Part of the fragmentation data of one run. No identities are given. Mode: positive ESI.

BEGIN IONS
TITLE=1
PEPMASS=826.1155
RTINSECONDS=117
673.6584 3
623.0286 17
622.0298 100
621.9371 3
539.9983 4
408.2138 3
205.1039 11
189.0749 4
188.0715 32
END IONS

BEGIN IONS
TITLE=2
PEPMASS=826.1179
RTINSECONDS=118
623.0360 16
622.0287 100
206.0978 3
205.0985 10
189.0785 4
188.0708 46
152.0651 3
END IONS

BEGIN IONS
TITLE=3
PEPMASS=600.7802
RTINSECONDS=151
543.2363 6
542.2380 11
541.2216 25
488.2515 7
460.2523 14
428.1750 5
412.1870 5
375.1676 6
371.1651 9
342.1918 5
339.1706 6
338.1548 5
299.1294 5
286.1396 8
284.1612 17
256.1666 10
245.1646 6
244.1243 5
243.1452 5
231.0989 6
209.0956 7
205.0981 9
188.1057 17
185.0934 5
177.1037 10
174.0972 13
173.0921 100
171.0771 36
156.0776 6
143.1194 5
143.0791 6
136.0759 6
120.0775 5
116.0684 6
86.0978 11
86.0610 6
END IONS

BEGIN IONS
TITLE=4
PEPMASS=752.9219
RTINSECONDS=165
750.4174 11
749.3855 13
731.3225 17
729.6589 12
705.3718 13
654.3575 14
653.3564 46
638.3447 22
636.3519 29
635.3459 22
625.3675 19
592.2352 11
588.3004 29
586.1863 11
519.2966 12
466.1927 12
454.2566 13
453.2489 19
439.2327 18
426.2476 14
402.7009 11
371.1928 13
344.1825 100
340.1634 23
331.1710 17
317.1844 14
284.1585 14
270.1439 15
266.1506 14
245.1263 19
215.1394 99
186.1296 13
183.1494 20
157.0966 14
86.0972 36
84.0459 11
END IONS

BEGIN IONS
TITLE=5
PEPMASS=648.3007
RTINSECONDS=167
648.3049 51
629.3073 15
621.9782 15
617.9742 20
617.6374 23
616.3112 32
615.9744 44
615.6364 100
610.3168 15
608.7894 23
600.6376 22
596.7937 16
576.0035 24
572.9310 32
572.5988 38
572.2601 25
530.2468 19
528.2834 26
497.7270 14
447.2595 15
415.0808 14
400.1697 19
392.9725 15
364.1617 18
337.1841 17
316.1848 14
298.1403 18
287.1435 16
284.2097 17
251.1816 15
188.0774 15
152.0559 21
147.0406 15
127.0460 22
120.0774 17
86.0984 44
END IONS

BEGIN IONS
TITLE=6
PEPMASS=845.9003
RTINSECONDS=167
845.9065 100
842.0609 9
744.3807 16
743.8651 19
729.8605 8
706.3672 13
678.3264 11
673.3165 10
599.2545 14
592.8034 14
575.7950 8
535.2899 16
507.2929 16
423.2085 17
422.2041 57
416.2318 29
415.2335 65
414.2116 9
365.1773 19
342.1742 9
338.1907 11
337.1881 12
327.2057 9
268.1640 14
261.1707 9
247.1429 9
246.1591 8
211.1438 49
205.0989 21
188.0699 12
185.0933 10
183.1502 73
173.0949 9
136.0755 12
120.0827 8
86.0980 10
END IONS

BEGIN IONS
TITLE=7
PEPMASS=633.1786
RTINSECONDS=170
633.1794 100
631.1712 2
615.6160 1
564.1993 1
503.0861 2
487.1249 2
485.0615 1
484.1160 2
483.1091 9
455.0553 1
395.0614 2
378.0588 1
377.0528 2
341.0339 2
332.1030 2
331.1006 12
331.0621 1
326.1412 1
325.0654 4
304.0881 2
303.0856 7
261.1210 1
260.0464 1
255.0483 1
252.0467 1
245.1326 1
227.1030 1
177.0534 1
175.0004 1
154.0211 1
153.0173 3
137.0627 1
136.0748 1
120.0826 2
86.0958 2
85.0265 1
END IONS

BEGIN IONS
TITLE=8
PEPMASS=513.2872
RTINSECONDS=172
472.2927 18
458.6978 8
456.2646 11
455.2640 42
426.2188 9
425.9380 7
407.2188 11
402.2234 8
375.2417 8
368.1614 7
358.2160 14
344.1929 8
343.1790 12
342.1779 43
325.1834 8
306.1464 10
266.1044 9
246.1151 17
245.1149 100
242.1407 12
233.1536 8
227.1042 13
217.1292 10
201.1271 8
196.1132 8
195.1521 8
181.1026 17
176.0855 7
172.1519 9
171.1503 20
156.0745 7
126.0529 16
120.0793 26
101.0715 11
86.0976 12
84.0830 9
END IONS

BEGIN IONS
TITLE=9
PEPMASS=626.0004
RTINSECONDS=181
624.0336 16
623.0328 100
622.0288 25
541.0089 6
129.1030 4
END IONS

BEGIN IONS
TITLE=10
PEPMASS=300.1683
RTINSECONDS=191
270.9531 10
257.0686 6
251.9730 7
250.9383 12
235.0939 13
228.9988 11
221.0295 14
221.0087 10
218.0766 7
216.9059 12
212.0829 7
211.0664 15
192.8894 5
187.0871 12
180.9276 10
177.9414 12
169.0228 20
160.0945 8
158.9283 9
154.9871 11
153.0526 12
146.0128 11
136.0382 11
131.0685 8
130.0638 100
125.1081 12
106.0620 7
98.9860 9
85.0301 9
84.9590 23
81.0725 11
77.0363 6
END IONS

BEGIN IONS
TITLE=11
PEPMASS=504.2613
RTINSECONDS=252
504.2642 100
488.2896 6
487.2581 5
486.2463 9
486.2033 3
472.2398 4
470.4587 4
468.2376 5
467.2535 4
451.2344 4
450.2367 3
447.2405 4
443.5422 8
425.2307 6
408.7959 3
399.2095 3
377.1889 4
374.8923 3
351.9250 4
332.2218 5
327.1743 5
324.9802 5
319.0388 3
308.1539 3
296.1562 5
294.8754 4
292.9930 4
280.9220 4
268.9682 4
267.0130 4
263.9623 7
229.1379 4
209.1316 5
204.9592 3
115.9570 5
81.0710 5
END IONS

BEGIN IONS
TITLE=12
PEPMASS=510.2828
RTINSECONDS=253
510.2797 100
507.2631 6
492.2759 8
491.2318 10
474.2750 16
456.2295 14
446.2762 7
435.0185 7
426.9748 9
424.7676 8
412.8344 7
407.2124 10
402.9499 5
398.8832 7
398.6812 11
376.1492 12
366.8530 8
356.8061 7
337.2524 8
334.1465 10
332.9842 8
330.8586 7
324.9061 7
321.2151 7
316.8890 9
288.8811 9
262.9266 8
240.9188 7
239.9513 8
232.9351 7
196.9726 9
173.0955 9
90.9802 10
END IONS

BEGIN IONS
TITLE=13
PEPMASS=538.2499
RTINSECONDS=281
538.2462 100
535.2919 8
527.3433 7
521.2413 7
520.2585 7
520.2089 11
502.2308 6
435.8701 6
433.9329 7
394.8263 9
354.8967 10
352.2180 8
351.0935 8
322.1363 7
320.9741 5
320.8512 13
304.8908 8
298.9258 7
280.9303 11
274.9271 8
268.8741 8
262.1480 11
235.0918 12
199.0185 18
197.1276 7
194.9366 9
END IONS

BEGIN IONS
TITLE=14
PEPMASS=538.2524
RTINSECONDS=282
538.2490 100
536.1990 6
535.2833 10
520.2408 14
502.2415 33
502.1959 7
493.2478 9
473.2650 9
446.8233 8
420.1503 9
404.7338 14
397.8942 8
392.8997 5
391.2091 9
388.8899 13
382.8638 8
358.1397 9
324.9811 6
316.9538 13
300.8940 8
280.9378 9
260.9492 14
250.1787 11
238.9541 8
224.0831 16
200.9535 19
END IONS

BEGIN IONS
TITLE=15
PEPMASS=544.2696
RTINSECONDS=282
544.2664 100
527.2676 5
514.8995 5
508.3218 6
508.2542 4
449.9437 6
443.0020 4
421.8058 8
396.8936 3
384.8857 3
380.8428 7
377.9523 6
375.0583 5
362.9604 5
359.0230 9
345.0233 4
314.8824 4
305.2296 4
290.8676 5
286.1355 4
281.0033 6
276.9403 6
271.9428 5
268.1295 5
200.9449 7
177.0016 7
164.1476 5
90.9774 5
END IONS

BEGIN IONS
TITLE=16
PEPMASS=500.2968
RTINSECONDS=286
472.2754 7
471.2678 10
465.2888 21
464.2801 40
455.2678 7
454.2575 24
453.2557 100
452.2314 5
435.2479 17
431.2409 4
408.8647 5
382.2338 6
382.1985 9
370.2158 6
343.1698 4
339.2634 8
302.1444 4
243.2140 4
233.1287 4
231.1709 8
217.2004 4
208.0621 5
204.1853 5
203.1472 9
187.1432 7
177.1654 7
175.1505 4
163.1493 7
163.1140 5
149.1289 5
147.1160 12
137.0938 4
135.1173 4
133.1029 5
126.0205 9
81.0721 4
END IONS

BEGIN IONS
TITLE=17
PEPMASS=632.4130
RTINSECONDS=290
483.2604 7
466.2567 5
465.2523 28
448.2447 5
447.2436 20
431.2767 22
419.2617 3
374.2777 8
373.2730 25
357.2700 7
356.2678 30
355.2642 100
337.2562 6
319.2449 3
245.1538 4
END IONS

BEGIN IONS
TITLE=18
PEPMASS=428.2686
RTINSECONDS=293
411.2222 5
373.2757 3
357.2697 3
356.2670 28
355.2637 100
337.2517 4
319.2414 3
245.1514 5
213.1648 4
159.1175 3
END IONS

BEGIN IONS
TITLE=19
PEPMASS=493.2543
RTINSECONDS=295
490.2428 3
483.2649 11
483.1800 3
476.7605 6
474.4968 5
468.2555 6
467.2592 6
466.2538 28
465.4355 6
465.2486 84
457.4574 3
456.7372 5
456.2536 5
454.2613 7
453.2581 6
449.2867 6
449.2477 4
448.2493 21
447.2410 100
435.2469 4
433.2731 8
432.2867 25
431.2745 48
429.2302 20
411.2186 4
409.1631 4
379.1976 3
357.7072 4
327.1611 4
311.1539 3
299.1085 3
249.1072 4
212.9290 5
181.0988 4
163.1528 4
82.9442 4
END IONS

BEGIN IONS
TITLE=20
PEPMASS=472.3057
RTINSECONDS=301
472.3105 100
470.1593 10
455.2878 5
449.2586 7
449.2301 7
436.2790 4
433.6563 8
432.2773 5
431.2719 18
419.2041 7
413.2350 6
398.2768 9
397.2737 14
393.8477 4
382.1273 5
377.4547 8
376.9460 9
355.1972 7
334.1239 7
332.1136 7
310.8851 9
266.9051 7
266.1362 14
250.8759 6
235.1414 5
234.9204 10
230.9525 7
227.0295 5
219.1152 5
197.1120 8
98.0175 7
END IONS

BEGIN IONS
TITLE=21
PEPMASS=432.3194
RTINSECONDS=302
430.2396 61
429.4345 45
422.7883 31
414.3017 96
414.2770 57
413.2540 40
395.6777 93
389.8190 57
373.2558 90
339.2759 91
337.1622 43
321.2513 97
312.8876 33
294.8971 58
273.2210 51
266.8887 34
255.2064 55
229.1910 34
228.8950 52
197.1311 58
197.0582 52
168.1095 73
163.1476 40
159.0865 54
158.9589 37
149.1301 36
133.8334 51
133.1004 100
83.0875 40
80.9451 43
END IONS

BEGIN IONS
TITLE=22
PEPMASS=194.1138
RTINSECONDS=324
194.1149 7
178.8925 5
170.0491 4
144.9456 4
136.0459 14
135.0435 100
128.9535 6
126.9548 4
125.9660 5
119.0711 5
109.0514 6
108.0525 10
107.0487 53
106.9787 5
105.0700 4
103.0570 4
95.0482 5
79.0557 8
END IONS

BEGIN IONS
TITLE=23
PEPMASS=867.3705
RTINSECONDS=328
817.8813 7
699.7828 6
684.0599 5
682.7703 7
678.7759 6
624.3212 5
574.3427 5
534.7863 6
528.8668 6
511.1658 6
472.8814 6
469.2639 5
456.1679 10
455.2519 7
455.1684 19
454.1696 37
453.1692 100
438.1934 6
437.1955 12
423.8187 4
411.2399 6
400.1817 5
367.1497 4
354.2147 5
303.1322 5
293.0428 5
286.1571 5
235.1161 6
226.9476 5
213.0890 6
197.1194 5
169.1305 6
136.0767 5
129.1029 7
120.9850 7
86.0908 6
END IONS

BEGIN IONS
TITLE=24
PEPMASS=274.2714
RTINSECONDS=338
274.2733 100
272.3187 5
256.2609 15
254.2426 6
252.8430 7
245.1062 14
231.1032 8
225.9562 7
218.0436 9
144.0800 8
102.0896 11
100.0743 9
88.0750 14
85.9644 11
84.9593 12
END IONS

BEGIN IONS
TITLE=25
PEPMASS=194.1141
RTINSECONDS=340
149.1337 5
149.1160 6
137.0932 6
136.1094 6
136.0548 11
135.9680 9
135.0447 100
125.0530 6
113.9386 6
107.0489 43
104.0565 7
98.9755 7
95.0511 5
94.0669 6
85.9467 5
79.0552 11
END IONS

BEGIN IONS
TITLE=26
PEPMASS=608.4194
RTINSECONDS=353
468.2668 6
467.2672 9
450.2657 9
449.2583 26
432.2489 6
431.2492 16
413.2344 3
412.7730 4
412.2715 5
403.2636 4
359.2872 4
358.2822 33
357.2788 100
339.2655 7
249.1863 4
247.1684 4
195.1395 3
135.1170 4
END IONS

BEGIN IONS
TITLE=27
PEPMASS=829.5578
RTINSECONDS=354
829.5582 10
757.5049 3
438.2675 22
438.1989 5
437.2646 100
437.1941 24
415.2820 6
END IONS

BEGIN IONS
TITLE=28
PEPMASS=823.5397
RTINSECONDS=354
823.5406 100
821.4476 5
805.5663 5
746.9272 5
713.4099 5
712.1464 5
628.3955 11
627.8945 14
627.3984 15
609.8730 6
591.3603 6
573.2383 9
469.2659 6
467.2715 34
455.2667 11
450.2560 21
449.2580 46
446.7452 5
438.2634 11
437.2646 66
437.1910 29
433.2500 5
432.2661 7
432.2279 6
431.2965 6
431.2491 16
431.2036 5
425.9354 9
416.2889 5
415.2841 12
413.2384 5
357.2864 7
342.1901 7
333.1212 5
321.2531 6
220.8644 6
END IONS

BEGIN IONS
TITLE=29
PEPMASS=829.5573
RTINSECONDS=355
829.5615 6
455.2659 4
439.2667 4
438.2684 31
438.1958 7
437.2635 100
437.1942 30
415.2824 17
END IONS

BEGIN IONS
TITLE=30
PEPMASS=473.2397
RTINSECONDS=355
455.2997 5
450.0467 4
449.2542 25
437.2672 19
433.2917 9
432.2289 5
431.2456 48
416.2827 33
415.2827 100
415.2260 8
413.2238 19
396.2127 4
395.2245 6
379.2507 9
370.8601 6
358.2896 6
250.1795 6
245.1543 6
161.1221 5
159.1125 10
136.0578 7
95.0848 7
80.9477 6
END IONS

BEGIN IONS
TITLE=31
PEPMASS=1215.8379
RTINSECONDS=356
830.5581 8
829.5558 38
825.5455 16
824.5434 54
823.5403 100
437.2649 22
431.2649 4
END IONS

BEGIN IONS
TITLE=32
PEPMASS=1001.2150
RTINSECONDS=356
823.5414 8
805.5644 3
610.9177 5
609.9203 7
609.4216 33
608.9234 75
608.4192 100
599.4116 6
590.9109 3
590.4111 3
357.2809 14
END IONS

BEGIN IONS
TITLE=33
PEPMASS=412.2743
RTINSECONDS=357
395.2261 8
358.2809 12
357.2797 100
340.2115 4
339.2678 3
322.2639 4
321.2640 9
301.2172 3
275.2014 10
261.1876 4
247.1690 9
235.1703 3
222.1603 3
221.1526 8
215.1803 5
204.1550 7
177.1616 4
175.1479 5
163.1464 5
161.1353 12
147.1118 4
135.1136 3
133.1006 7
119.0837 5
109.1020 4
79.0540 4
END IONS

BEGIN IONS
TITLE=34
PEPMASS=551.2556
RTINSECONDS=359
549.2407 4
548.2798 3
506.2529 11
505.2440 31
473.3432 5
467.2658 3
463.2105 4
459.1920 4
455.2697 6
449.2843 3
439.2730 11
438.2678 25
437.4987 4
437.2642 100
435.7203 3
429.1977 4
416.2813 3
413.2231 3
406.1890 3
363.2217 3
357.2681 5
256.2678 3
243.1438 4
159.1582 5
158.9658 4
158.0250 4
155.0820 4
153.0905 4
140.0730 6
123.0812 4
120.0870 5
95.0863 4
END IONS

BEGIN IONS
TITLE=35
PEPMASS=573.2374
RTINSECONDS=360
573.2325 13
571.1802 4
554.1609 5
531.1811 4
522.2130 4
517.2236 6
513.1722 4
507.2631 5
506.2592 4
505.2524 20
480.2218 4
468.2915 6
456.2808 11
441.0099 5
438.2631 30
437.2652 100
437.2049 16
431.2661 5
413.2263 12
358.9379 4
355.9311 6
346.1154 5
340.2059 5
314.9409 7
236.1629 3
184.9065 5
170.9604 5
131.1154 6
END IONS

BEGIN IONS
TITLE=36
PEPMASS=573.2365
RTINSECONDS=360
571.1662 4
552.0103 3
547.1689 3
529.2468 5
506.2555 5
505.2454 8
477.2470 3
469.2749 4
465.2989 5
455.2739 4
439.2620 4
438.2635 23
438.2179 4
437.3513 7
437.2671 100
437.2011 11
436.8639 5
431.1462 3
399.2506 4
397.2508 5
372.3958 8
358.2801 3
347.2349 6
237.0099 3
226.9590 4
125.0809 5
121.0735 4
END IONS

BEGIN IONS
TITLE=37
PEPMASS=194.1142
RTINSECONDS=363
192.0989 9
179.0927 5
158.9957 6
151.1087 7
151.0836 9
136.0512 11
135.0901 6
135.0439 100
134.9292 5
134.0922 4
107.0499 71
105.0433 8
96.9373 6
79.0558 11
END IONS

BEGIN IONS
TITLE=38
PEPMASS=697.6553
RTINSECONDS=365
633.0908 8
585.3920 7
563.1908 11
558.1762 10
518.2474 8
517.9728 11
508.8353 8
505.7821 9
490.8308 8
450.8544 5
437.2704 7
378.9100 8
372.8992 10
367.0306 7
365.1561 8
361.3299 31
360.8593 8
360.3279 100
352.9080 12
323.1355 7
319.8968 7
300.8778 8
298.8635 6
289.9196 9
288.9166 7
264.8950 9
264.2735 9
242.0451 6
226.9509 15
200.9558 7
165.9077 8
158.9663 10
138.9454 12
133.0782 6
128.9536 9
90.9732 6
END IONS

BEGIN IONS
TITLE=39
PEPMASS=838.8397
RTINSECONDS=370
793.4668 7
781.5887 7
766.7460 12
649.1635 7
644.0043 8
641.0404 9
572.7665 9
570.8382 7
553.6292 9
532.9170 8
499.0139 7
489.2032 15
483.0005 11
482.0335 11
453.0025 10
452.8069 9
434.9634 13
430.9273 14
417.2005 7
410.8593 7
372.9046 9
371.0583 8
364.8633 12
362.9359 10
360.8670 9
360.3312 9
273.1093 7
265.9322 9
226.9499 100
206.9307 11
200.9505 18
188.9257 11
184.0719 30
175.0292 9
158.9646 41
90.9759 9
END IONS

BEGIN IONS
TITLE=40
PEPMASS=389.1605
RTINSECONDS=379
374.1627 10
340.3558 13
340.3139 10
325.2100 10
323.0760 39
288.0638 6
287.0597 16
285.0675 6
250.0477 8
249.0412 13
247.0464 100
230.0382 8
229.0290 25
214.0424 7
212.0281 13
211.0180 8
145.1046 10
128.9523 7
128.0599 10
120.9874 5
93.0684 11
91.0542 8
END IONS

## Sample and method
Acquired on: maXis
Study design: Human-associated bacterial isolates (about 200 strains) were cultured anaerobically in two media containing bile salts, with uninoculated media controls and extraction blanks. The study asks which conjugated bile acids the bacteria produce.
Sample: strain: Propionibacterium acnes HL110PA3; extract: methanol; run type: medium control; method: polar C18 reverse phase, positive ESI, maXis Q-ToF; time: 72 h anaerobic incubation; medium: fecal culture medium with bile salts
Project: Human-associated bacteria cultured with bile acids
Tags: bacteria, cultures, bile acids, anaerobes, LC-MS/MS, metabolomics
